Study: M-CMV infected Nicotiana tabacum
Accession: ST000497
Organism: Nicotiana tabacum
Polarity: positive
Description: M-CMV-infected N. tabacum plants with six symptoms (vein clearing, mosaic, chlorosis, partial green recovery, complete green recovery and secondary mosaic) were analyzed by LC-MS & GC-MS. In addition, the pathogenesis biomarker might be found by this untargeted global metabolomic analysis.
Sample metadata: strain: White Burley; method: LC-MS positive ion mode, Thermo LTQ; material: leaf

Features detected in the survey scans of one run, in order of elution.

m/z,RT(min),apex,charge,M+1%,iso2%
244.1,2.76,1.6e4,-,-,-
469.3,2.76,1.4e4,-,-,-
482.6,2.76,1.4e4,-,-,-
328.3,2.76,1.2e4,-,-,-
487.3,2.76,1.2e4,-,-,-
415.2,2.76,1.1e4,-,-,-
689.1,2.76,1.0e4,-,-,-
616.2,2.76,3.2e4,1,22,-
618.2,2.76,2.5e4,1,24,-
651.1,2.76,2.5e4,1,50,-
498.1,2.76,1.9e4,1,49,-
233.2,2.76,1.6e4,-,-,-
488.1,2.76,1.5e4,-,-,-
610.2,2.76,1.4e4,-,-,-
330.2,2.76,1.3e4,-,-,-
470.3,2.76,1.2e4,-,-,-
583.2,2.76,1.1e4,-,-,-
333.9,2.76,1.1e4,-,-,-
437.4,2.76,1.0e4,-,-,-
849.8,2.77,6.2e4,-,-,-
272.8,2.77,6.1e4,-,-,-
231.2,2.77,5.8e4,-,-,-
224.1,2.77,5.5e4,1,19,-
479.9,2.77,4.9e4,-,-,-
853.9,2.77,3.6e4,1,80,-
275.0,2.77,2.7e4,-,-,-
653.2,2.77,2.6e4,-,-,-
154.2,2.77,2.0e4,-,-,-
274.0,2.77,2.0e4,-,-,-
484.2,2.77,1.8e4,-,-,-
340.2,2.77,1.6e4,-,-,-
434.4,2.77,1.4e4,-,-,-
513.1,2.77,1.3e4,-,-,-
420.4,2.77,1.3e4,-,-,-
283.0,2.77,1.2e4,-,-,-
285.2,2.77,1.2e4,-,-,-
874.9,2.77,1.1e4,-,-,-
601.5,2.77,1.1e4,-,-,-
511.4,2.77,1.1e4,-,-,-
506.2,2.77,1.1e4,-,-,-
428.6,2.77,1.0e4,-,-,-
261.1,2.77,1.0e4,-,-,-
508.0,2.78,5.4e4,1,34,-
231.7,2.78,4.7e4,-,-,-
561.5,2.78,2.5e4,1,27,25
655.1,2.78,2.5e4,1,60,-
654.2,2.78,2.3e4,-,-,-
464.1,2.78,1.8e4,-,-,-
404.0,2.78,1.8e4,-,-,-
622.3,2.78,1.7e4,-,-,-
510.1,2.78,1.6e4,-,-,-
339.3,2.78,1.6e4,-,-,-
427.2,2.78,1.5e4,-,-,-
314.5,2.78,1.2e4,-,-,-
620.2,2.78,1.1e4,-,-,-
311.3,2.78,1.0e4,-,-,-
461.5,2.78,1.0e4,-,-,-
419.4,2.78,2.7e4,-,-,-
284.1,2.78,2.1e4,-,-,-
463.7,2.78,1.8e4,-,-,-
519.3,2.78,1.2e4,-,-,-
489.4,2.78,1.2e4,-,-,-
579.3,2.78,1.0e4,-,-,-
160.2,2.79,1.8e4,-,-,-
431.4,2.80,3.9e4,1,19,-
492.4,2.80,1.4e4,-,-,-
374.2,2.81,5.5e4,-,-,-
440.3,2.81,3.7e4,-,-,-
282.2,2.81,3.6e4,-,-,-
379.2,2.81,2.7e4,-,-,-
281.2,2.81,1.8e4,-,-,-
309.3,2.81,1.7e4,-,-,-
236.2,2.81,1.6e4,-,-,-
213.1,2.81,1.0e4,-,-,-
358.3,2.81,5.6e4,1,28,-
570.0,2.81,1.3e4,-,-,-
86.2,2.81,1.1e4,-,-,-
496.4,2.81,1.1e4,-,-,-
353.2,2.82,4.0e4,1,33,-
209.2,2.82,3.2e4,-,-,-
423.5,2.82,2.7e4,-,-,-
208.1,2.82,2.0e4,-,-,-
352.8,2.82,1.4e4,-,-,-
193.2,2.82,1.3e4,-,-,-
608.5,2.82,1.3e4,-,-,-
442.2,2.83,1.7e4,-,-,-
191.1,2.83,1.1e4,-,-,-
266.1,2.83,5.5e4,1,17,-
371.2,2.83,4.3e4,1,38,-
375.3,2.83,2.2e4,-,-,-
311.6,2.83,1.5e4,-,-,-
705.1,2.83,1.1e4,1,36,-
398.2,2.84,5.5e4,1,25,-
340.3,2.84,5.3e4,1,35,14
317.3,2.84,4.0e4,-,-,-
339.3,2.84,3.2e4,-,-,-
392.1,2.84,2.6e4,-,-,-
403.4,2.84,2.1e4,-,-,-
174.1,2.84,1.8e4,-,-,-
318.2,2.84,1.6e4,-,-,-
271.2,2.84,1.4e4,-,-,-
397.4,2.84,1.3e4,-,-,-
302.2,2.84,1.3e4,-,-,-
257.2,2.85,5.1e4,1,21,-
473.3,2.85,1.2e4,-,-,-
821.6,2.86,2.7e4,-,-,-
456.2,2.86,1.9e4,1,47,-
188.1,2.87,2.5e4,-,-,-
219.2,2.87,2.3e4,-,-,-
416.4,2.87,1.7e4,1,44,-
362.2,2.87,1.4e4,-,-,-
297.2,2.87,1.1e4,-,-,-
356.1,2.88,2.9e4,-,-,-
337.2,2.88,2.8e4,-,-,-
303.5,2.88,1.8e4,-,-,-
367.4,2.88,1.5e4,-,-,-
493.2,2.88,1.2e4,-,-,-
245.3,2.88,1.2e4,-,-,-
355.3,2.88,1.1e4,-,-,-
361.3,2.88,1.1e4,-,-,-
563.0,2.88,2.7e4,1,48,-
339.2,2.88,1.8e4,-,-,-
522.5,2.89,1.4e4,-,-,-
387.6,2.89,1.3e4,-,-,-
390.1,2.90,5.1e4,-,-,-
523.1,2.90,3.0e4,1,31,-
373.3,2.90,2.5e4,-,-,-
395.3,2.90,2.0e4,1,33,-
178.1,2.90,2.0e4,-,-,-
368.2,2.90,1.3e4,-,-,-
553.3,2.90,1.3e4,-,-,-
505.1,2.90,1.2e4,-,-,-
317.3,2.91,5.2e4,-,-,-
222.1,2.91,2.9e4,-,-,-
286.3,2.91,2.1e4,-,-,-
402.3,2.91,1.6e4,-,-,-
326.2,2.91,1.5e4,-,-,-
331.3,2.91,1.3e4,-,-,-
602.5,2.91,1.2e4,1,51,-
227.1,2.91,1.2e4,-,-,-
394.4,2.91,1.1e4,-,-,-
446.3,2.91,3.6e4,-,-,-
451.4,2.91,2.0e4,1,41,-
399.4,2.91,1.7e4,-,-,-
226.2,2.91,1.1e4,-,-,-
321.2,2.92,3.6e4,1,21,-
343.3,2.92,2.6e4,1,33,-
518.1,2.92,1.7e4,1,46,-
506.2,2.92,1.4e4,-,-,-
338.1,2.93,5.8e4,-,-,-
579.3,2.93,1.5e4,-,-,-
659.5,2.93,1.2e4,-,-,-
467.2,2.94,1.5e4,1,46,-
463.0,2.94,1.3e4,-,-,-
240.2,2.94,1.3e4,-,-,-
578.7,2.94,1.3e4,-,-,-
462.1,2.94,2.0e4,-,-,-
413.6,2.94,1.7e4,1,44,-
447.4,2.94,1.6e4,-,-,-
430.3,2.94,1.4e4,-,-,-
365.2,2.96,5.4e4,1,33,-
360.1,2.96,2.1e4,1,39,-
212.2,2.96,1.7e4,-,-,-
214.2,2.96,6.0e4,-,-,-
216.2,2.96,3.0e4,-,-,-
364.2,2.96,1.8e4,-,-,-
251.3,2.96,1.5e4,-,-,-
460.4,2.96,1.1e4,-,-,-
499.5,2.96,1.0e4,-,-,-
399.3,2.97,5.3e4,1,25,-
588.1,2.97,1.6e4,-,-,-
541.4,2.97,1.4e4,-,-,-
569.9,2.97,1.2e4,-,-,-
369.1,2.98,4.9e4,-,-,-
431.3,2.98,4.3e4,1,25,-
523.9,2.98,4.1e4,1,40,-
488.1,2.98,3.4e4,-,-,-
589.8,2.98,2.4e4,-,-,-
485.9,2.98,2.1e4,-,-,-
276.2,2.98,2.1e4,-,-,-
592.2,2.98,2.0e4,-,-,-
593.3,2.98,2.0e4,1,34,-
286.5,2.98,2.0e4,-,-,-
277.2,2.98,1.7e4,-,-,-
591.0,2.98,1.7e4,-,-,-
328.1,2.98,1.4e4,-,-,-
627.0,2.98,1.3e4,-,-,-
283.3,2.98,1.3e4,-,-,-
604.4,2.98,1.2e4,-,-,-
538.2,2.98,1.1e4,-,-,-
530.0,2.98,1.0e4,-,-,-
543.4,2.98,1.0e4,-,-,-
329.3,2.98,1.0e4,-,-,-
613.9,2.98,5.7e4,-,-,-
611.9,2.98,3.8e4,-,-,-
275.3,2.98,3.8e4,-,-,-
359.2,2.98,3.1e4,-,-,-
82.8,2.98,3.1e4,-,-,-
785.1,2.98,2.7e4,1,44,-
788.0,2.98,2.0e4,1,70,-
595.0,2.98,1.9e4,1,33,-
575.6,2.98,1.9e4,1,57,-
789.9,2.98,1.7e4,-,-,-
318.4,2.98,1.7e4,-,-,-
579.9,2.98,1.6e4,1,49,-
482.4,2.98,1.5e4,-,-,-
611.3,2.98,1.5e4,-,-,-
511.5,2.98,1.4e4,-,-,-
610.2,2.98,1.3e4,-,-,-
274.2,2.98,1.3e4,-,-,-
781.8,2.98,1.2e4,-,-,-
634.0,2.98,1.1e4,1,63,-
381.4,2.98,1.0e4,-,-,-
523.2,2.99,3.9e4,-,-,-
316.2,2.99,2.4e4,-,-,-
730.1,2.99,2.4e4,-,-,-
238.2,2.99,2.3e4,-,-,-
597.1,2.99,2.1e4,-,-,-
729.4,2.99,1.3e4,-,-,-
798.1,2.99,1.0e4,-,-,-
571.7,2.99,1.0e4,-,-,-
509.4,3.00,4.2e4,-,-,-
732.0,3.00,2.8e4,-,-,-
630.0,3.00,2.1e4,-,-,-
315.4,3.00,1.6e4,-,-,-
309.3,3.00,1.6e4,-,-,-
452.2,3.00,1.4e4,-,-,-
575.2,3.00,1.3e4,-,-,-
325.2,3.00,1.3e4,-,-,-
502.3,3.00,1.1e4,-,-,-
567.0,3.00,1.0e4,-,-,-
504.2,3.01,3.6e4,-,-,-
632.0,3.01,2.2e4,1,34,-
346.2,3.01,1.6e4,-,-,-
535.4,3.01,1.4e4,-,-,-
759.9,3.01,1.1e4,-,-,-
428.4,3.01,1.0e4,-,-,-
404.0,3.01,4.4e4,1,31,-
386.3,3.01,2.8e4,-,-,-
166.1,3.02,6.0e4,-,-,-
464.2,3.02,5.9e4,1,35,15
207.2,3.02,4.4e4,-,-,-
795.2,3.02,3.6e4,1,61,-
262.8,3.02,3.4e4,-,-,-
225.1,3.02,2.6e4,-,-,-
469.4,3.02,2.4e4,1,36,-
471.5,3.02,2.1e4,1,38,-
403.2,3.02,1.4e4,-,-,-
330.2,3.02,1.4e4,-,-,-
208.2,3.02,1.3e4,-,-,-
485.5,3.02,1.0e4,-,-,-
536.2,3.03,2.1e4,-,-,-
510.4,3.03,1.6e4,1,47,-
340.2,3.03,1.3e4,-,-,-
437.4,3.03,1.0e4,-,-,-
559.4,3.03,5.4e4,1,42,-
218.1,3.03,5.0e4,-,-,-
219.2,3.03,4.6e4,-,-,-
415.2,3.03,2.5e4,1,30,-
414.2,3.03,2.5e4,-,-,-
358.4,3.03,1.8e4,-,-,-
605.0,3.03,1.7e4,-,-,-
213.1,3.03,1.7e4,-,-,-
429.5,3.03,1.7e4,-,-,-
220.2,3.03,1.5e4,-,-,-
313.3,3.03,1.5e4,-,-,-
603.9,3.03,1.4e4,-,-,-
430.4,3.03,1.1e4,-,-,-
695.4,3.03,1.1e4,1,46,-
195.3,3.04,5.8e4,-,-,-
443.5,3.04,4.1e4,1,22,-
142.1,3.04,3.9e4,-,-,-
553.9,3.04,3.6e4,-,-,-
525.3,3.04,2.4e4,1,39,-
505.4,3.04,1.8e4,1,38,-
307.3,3.04,1.3e4,-,-,-
260.2,3.04,1.0e4,-,-,-
794.4,3.05,3.9e4,-,-,-
351.2,3.05,3.7e4,1,30,-
606.0,3.05,2.7e4,-,-,-
569.4,3.05,2.2e4,1,30,-
488.2,3.05,1.7e4,-,-,-
321.3,3.05,1.6e4,-,-,-
191.2,3.05,1.4e4,-,-,-
797.3,3.05,1.3e4,-,-,-
491.3,3.05,1.3e4,-,-,-
626.5,3.05,1.2e4,1,45,-
454.4,3.05,1.2e4,-,-,-
572.2,3.05,1.1e4,-,-,-
427.1,3.05,1.1e4,-,-,-
227.1,3.05,4.9e4,1,20,-
389.2,3.05,3.8e4,-,-,-
442.3,3.05,3.4e4,-,-,-
798.2,3.05,2.7e4,-,-,-
793.2,3.05,2.7e4,-,-,-
496.4,3.05,2.1e4,-,-,-
473.4,3.05,1.5e4,-,-,-
556.2,3.05,1.0e4,-,-,-
494.2,3.05,1.0e4,-,-,-
448.3,3.06,1.1e4,-,-,-
768.3,3.07,1.5e4,-,-,-
182.1,3.08,5.4e4,-,-,-
736.2,3.08,2.6e4,-,-,-
807.5,3.08,1.5e4,-,-,-
256.2,3.08,4.5e4,1,25,-
638.3,3.08,2.6e4,1,43,-
162.1,3.08,2.3e4,-,-,-
375.3,3.08,2.1e4,-,-,-
643.5,3.08,1.2e4,1,44,-
131.1,3.08,1.0e4,-,-,-
492.2,3.09,3.1e4,1,46,-
497.3,3.09,2.1e4,-,-,-
262.2,3.09,1.5e4,-,-,-
353.3,3.09,1.0e4,-,-,-
406.4,3.10,4.2e4,-,-,-
401.1,3.10,3.7e4,-,-,-
534.6,3.10,2.1e4,1,52,-
351.2,3.10,1.8e4,-,-,-
282.2,3.10,1.2e4,-,-,-
702.4,3.11,2.4e4,1,45,-
489.4,3.11,3.6e4,-,-,-
437.4,3.12,4.2e4,-,-,-
266.2,3.13,3.0e4,-,-,-
547.4,3.13,1.5e4,1,35,-
847.8,3.13,1.3e4,1,74,-
418.3,3.14,3.8e4,1,33,-
346.3,3.14,2.9e4,-,-,-
347.4,3.14,1.7e4,-,-,-
417.5,3.14,1.3e4,-,-,-
238.2,3.14,6.1e4,-,-,-
305.1,3.14,4.5e4,-,-,-
695.3,3.14,2.3e4,1,39,-
740.2,3.14,1.3e4,-,-,-
484.2,3.14,1.3e4,1,43,-
519.2,3.16,4.4e4,1,36,20
411.4,3.16,2.7e4,-,-,-
395.2,3.16,2.3e4,1,42,-
324.3,3.16,1.9e4,-,-,-
323.3,3.16,1.2e4,-,-,-
361.3,3.16,1.2e4,-,-,-
621.3,3.16,1.0e4,-,-,-
476.4,3.17,6.0e4,1,27,-
391.2,3.17,4.7e4,-,-,-
340.2,3.17,3.9e4,-,-,-
356.1,3.17,3.7e4,1,28,-
431.6,3.17,2.7e4,-,-,-
260.3,3.17,1.5e4,1,26,-
345.3,3.17,1.5e4,-,-,-
389.5,3.17,1.5e4,-,-,-
335.3,3.17,1.4e4,-,-,-
583.3,3.17,1.4e4,1,55,-
590.3,3.17,1.2e4,-,-,-
437.4,3.17,5.3e4,1,21,-
405.3,3.19,3.7e4,-,-,-
402.3,3.19,1.3e4,-,-,-
299.3,3.19,1.1e4,-,-,-
554.2,3.20,3.8e4,-,-,-
685.6,3.20,3.3e4,-,-,-
374.2,3.20,3.3e4,-,-,-
318.3,3.20,1.5e4,-,-,-
659.6,3.20,1.3e4,-,-,-
273.2,3.20,1.0e4,-,-,-
654.6,3.20,1.0e4,-,-,-
272.3,3.20,2.9e4,-,-,-
710.5,3.21,4.0e4,1,43,19
687.6,3.22,3.5e4,-,-,-
248.2,3.22,1.1e4,-,-,-
319.0,3.22,1.1e4,-,-,-
139.1,3.22,5.8e4,-,-,-
449.3,3.22,5.1e4,1,37,-
726.4,3.22,4.7e4,1,49,-
538.2,3.22,2.9e4,-,-,-
348.2,3.22,2.6e4,-,-,-
473.2,3.22,2.3e4,-,-,-
286.6,3.22,2.2e4,-,-,-
276.1,3.22,1.9e4,-,-,-
511.6,3.22,1.3e4,-,-,-
255.2,3.22,1.3e4,-,-,-
336.4,3.22,1.2e4,-,-,-
333.2,3.22,1.0e4,-,-,-
379.0,3.22,1.0e4,-,-,-
742.4,3.22,1.0e4,-,-,-
303.5,3.23,2.6e4,-,-,-
138.2,3.23,2.5e4,-,-,-
298.1,3.23,2.4e4,-,-,-
477.3,3.23,2.0e4,-,-,-
541.2,3.23,1.3e4,-,-,-
262.2,3.23,1.2e4,-,-,-
685.7,3.24,5.1e4,1,47,-
449.7,3.24,3.9e4,-,-,-
434.3,3.24,3.9e4,-,-,-
483.9,3.24,3.6e4,-,-,-
855.3,3.24,3.1e4,1,59,-
400.2,3.24,2.6e4,-,-,-
232.1,3.24,1.9e4,-,-,-
439.4,3.24,1.8e4,-,-,-
517.4,3.24,1.3e4,-,-,-
578.3,3.24,1.2e4,1,48,-
545.4,3.24,1.1e4,-,-,-
700.1,3.24,1.9e4,-,-,-
